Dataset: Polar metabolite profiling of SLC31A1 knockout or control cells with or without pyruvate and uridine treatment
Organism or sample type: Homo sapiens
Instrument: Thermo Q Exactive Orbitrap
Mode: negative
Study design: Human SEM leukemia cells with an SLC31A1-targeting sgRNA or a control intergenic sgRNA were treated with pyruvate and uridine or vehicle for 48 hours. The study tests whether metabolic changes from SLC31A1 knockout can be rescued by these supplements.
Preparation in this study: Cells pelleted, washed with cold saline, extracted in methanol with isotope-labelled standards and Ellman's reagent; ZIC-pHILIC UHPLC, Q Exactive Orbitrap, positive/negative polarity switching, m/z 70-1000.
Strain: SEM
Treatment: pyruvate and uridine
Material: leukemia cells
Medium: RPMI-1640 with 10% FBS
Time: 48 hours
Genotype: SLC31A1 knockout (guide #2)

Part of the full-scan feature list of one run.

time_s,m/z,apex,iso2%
679,484.064,1.2e5,-
679,336.026,1.2e5,-
679,353.054,1.0e5,-
679,497.059,1.0e5,-
679,153.946,9.7e4,-
679,424.055,9.6e4,-
679,439.053,9.2e4,-
679,458.903,8.4e4,-
681,426.057,5.5e5,-
681,153.990,2.2e5,-
681,345.059,1.1e5,-
681,381.079,9.5e4,-
681,164.984,9.0e4,-
681,157.014,8.1e4,-
681,129.056,7.8e4,-
682,426.061,2.8e5,-
682,443.014,1.3e5,-
682,87.009,8.5e5,-
682,100.988,7.6e5,-
682,117.019,6.9e5,-
682,304.996,6.6e5,-
682,441.050,3.4e5,-
682,362.085,2.9e5,-
682,336.058,2.0e5,-
682,410.103,1.9e5,-
682,505.084,1.6e5,-
682,365.017,1.5e5,-
682,304.000,1.4e5,-
682,148.033,1.1e5,-
682,241.035,1.0e5,-
682,643.120,1.0e5,-
682,439.022,9.5e4,-
682,523.074,9.5e4,-
682,365.054,9.3e4,-
682,154.047,8.9e4,-
682,375.058,8.4e4,-
682,158.009,8.2e4,-
684,254.991,3.2e5,-
684,89.010,2.9e5,-
684,321.008,2.5e5,31
684,233.011,2.2e5,-
684,221.943,1.6e5,-
684,222.937,1.5e5,-
684,277.018,1.4e5,-
684,320.995,1.4e5,-
684,161.026,1.3e5,-
684,338.967,1.0e5,-
684,88.983,9.4e4,-
684,419.068,8.9e4,-
684,115.040,8.2e4,-
684,262.025,8.1e4,-
684,318.979,7.7e4,-
684,531.033,7.5e4,-
684,82.961,7.3e4,-
686,306.015,9.9e5,-
686,308.015,3.6e5,-
686,263.022,2.8e5,-
686,235.027,2.3e5,-
686,200.953,2.1e5,-
686,165.033,1.7e5,-
686,202.942,1.7e5,-
686,418.959,1.6e5,-
686,186.965,1.4e5,-
686,399.058,1.1e5,-
686,161.046,1.0e5,-
686,222.944,9.9e4,-
686,397.042,8.9e4,-
686,177.041,8.3e4,-
687,128.968,7.3e5,14
687,322.971,2.7e5,-
687,132.995,2.7e5,-
687,340.982,2.4e5,-
687,204.980,2.1e5,-
687,221.939,1.7e5,-
687,200.965,1.7e5,-
687,155.035,1.5e5,-
687,201.040,1.4e5,-
687,261.006,1.4e5,-
687,410.991,1.4e5,-
687,150.002,1.2e5,-
687,131.999,9.8e4,-
687,292.068,9.6e4,-
687,251.077,9.3e4,-
687,139.004,8.4e4,-
687,297.047,7.1e4,-
688,298.917,1.1e6,6
688,290.948,4.0e5,-
689,197.995,2.7e5,-
689,215.056,2.5e5,-
689,364.053,2.5e5,-
689,467.086,1.5e5,-
689,245.011,1.3e5,-
689,154.947,8.8e4,-
689,144.945,7.9e4,-
690,204.999,9.8e5,-
690,409.044,7.7e5,-
690,110.970,3.0e5,-
690,408.047,2.0e5,-
690,88.965,1.9e5,-
690,116.983,1.5e5,-
690,171.139,1.1e5,-
690,305.064,9.2e4,-
690,310.050,8.8e4,-
690,307.030,8.3e4,-
690,278.015,8.0e4,-
690,130.015,7.6e4,-
692,209.976,8.5e4,-
692,143.072,7.5e4,-
692,259.008,7.3e4,-
693,203.020,9.7e5,-
693,87.009,6.3e5,-
693,166.975,1.5e5,-
693,538.085,1.1e5,-
693,269.015,9.3e4,-
693,408.059,8.4e4,-
694,312.008,1.6e5,-
694,611.154,1.0e5,15
695,313.004,6.2e5,-
695,210.972,3.0e5,-
695,88.991,2.9e5,-
695,231.015,2.3e5,-
695,365.073,1.6e5,-
695,588.077,1.4e5,-
695,235.010,1.4e5,-
695,198.060,1.3e5,-
695,78.959,1.2e5,-
695,357.047,1.1e5,-
695,129.039,8.0e4,-
696,452.082,9.3e4,-
696,425.095,3.6e5,-
696,154.003,1.9e5,-
696,363.094,1.8e5,-
696,611.148,1.2e5,13
698,439.054,4.3e5,-
698,272.041,1.9e5,-
698,288.950,1.8e5,-
698,170.010,1.0e5,-
698,89.010,9.0e4,-
698,276.073,8.9e4,-
698,345.047,8.2e4,-
698,328.980,7.6e4,-
699,231.051,8.0e4,-
699,426.098,7.7e4,-
699,96.960,1.5e6,-
699,265.020,3.6e5,-
699,393.049,3.0e5,-
699,391.033,2.6e5,-
699,273.006,2.5e5,-
699,257.982,2.3e5,-
699,177.029,2.3e5,-
699,320.063,1.7e5,-
699,353.054,1.4e5,-
699,261.073,1.3e5,-
699,304.982,8.4e4,-
699,308.073,7.4e4,-
699,291.017,7.1e4,-
701,186.005,6.4e5,-
701,293.052,4.1e5,-
701,308.979,3.7e5,-
701,142.015,3.0e5,-
701,617.156,2.4e5,-
701,438.058,1.2e5,-
701,306.998,1.0e5,-
701,216.910,9.9e4,-
701,611.113,9.8e4,-
701,275.017,8.5e4,-
701,98.956,7.7e4,-
702,124.017,5.3e5,-
702,118.942,1.2e5,-
702,174.041,1.0e5,-
702,461.094,8.0e4,-
704,108.004,7.6e5,-
704,217.036,5.0e5,-
704,123.009,3.1e5,-
704,449.075,2.4e5,-
704,211.002,1.6e5,-
704,350.042,1.3e5,-
704,118.030,1.3e5,-
704,352.042,8.9e4,-
705,513.091,5.1e5,6
705,504.930,2.4e5,-
705,251.962,1.5e5,-
705,390.982,1.3e5,-
705,512.095,1.2e5,-
705,391.052,1.2e5,-
705,539.985,9.2e4,-
707,351.038,5.3e5,-
707,427.054,1.3e6,-
707,307.012,1.1e6,-
707,257.981,9.5e5,-
707,425.038,7.9e5,-
707,482.962,6.9e5,2
707,364.991,4.1e5,-
707,379.033,3.7e5,-
707,172.958,3.6e5,-
707,362.085,3.5e5,-
707,365.037,3.2e5,-
707,306.015,3.1e5,-
707,304.996,2.7e5,-
707,235.027,2.7e5,-
